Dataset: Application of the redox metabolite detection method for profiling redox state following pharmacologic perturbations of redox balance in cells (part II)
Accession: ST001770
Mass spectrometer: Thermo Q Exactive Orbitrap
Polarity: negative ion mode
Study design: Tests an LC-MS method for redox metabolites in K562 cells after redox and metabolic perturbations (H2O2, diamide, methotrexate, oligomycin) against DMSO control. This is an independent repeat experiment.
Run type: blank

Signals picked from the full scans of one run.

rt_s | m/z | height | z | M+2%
301 | 276.901 | 1.9e4 | - | -
301 | 356.192 | 1.9e4 | - | -
301 | 197.097 | 1.8e4 | - | -
301 | 142.051 | 1.6e4 | - | -
301 | 297.280 | 1.5e4 | - | -
301 | 291.160 | 1.4e4 | - | -
301 | 461.063 | 1.4e4 | - | -
303 | 193.051 | 2.3e4 | - | -
303 | 522.323 | 1.7e4 | - | -
303 | 266.151 | 1.6e4 | - | -
303 | 589.912 | 1.5e4 | - | -
303 | 260.929 | 1.5e4 | - | -
303 | 228.926 | 1.5e4 | - | -
305 | 132.868 | 2.9e4 | - | -
305 | 156.067 | 2.7e4 | - | -
305 | 229.072 | 2.0e4 | - | -
305 | 118.927 | 2.0e4 | - | -
305 | 231.176 | 1.8e4 | - | -
305 | 272.883 | 1.8e4 | - | -
305 | 116.940 | 1.6e4 | - | -
305 | 236.137 | 1.5e4 | - | -
307 | 154.947 | 2.5e4 | - | -
307 | 89.043 | 2.3e4 | - | -
307 | 111.009 | 2.2e4 | - | -
307 | 166.062 | 2.2e4 | - | -
307 | 230.155 | 1.5e4 | - | -
307 | 311.296 | 1.5e4 | - | -
307 | 429.323 | 1.3e4 | - | -
308 | 238.870 | 1.5e4 | - | -
309 | 243.160 | 2.4e4 | - | -
309 | 158.944 | 2.1e4 | - | -
309 | 167.054 | 2.0e4 | - | -
309 | 315.254 | 1.9e4 | - | -
309 | 113.036 | 1.9e4 | - | -
309 | 266.151 | 1.7e4 | - | -
309 | 216.934 | 1.6e4 | - | -
309 | 267.161 | 1.4e4 | - | -
312 | 141.056 | 2.7e4 | - | -
312 | 93.019 | 2.6e4 | - | -
312 | 149.010 | 2.5e4 | - | -
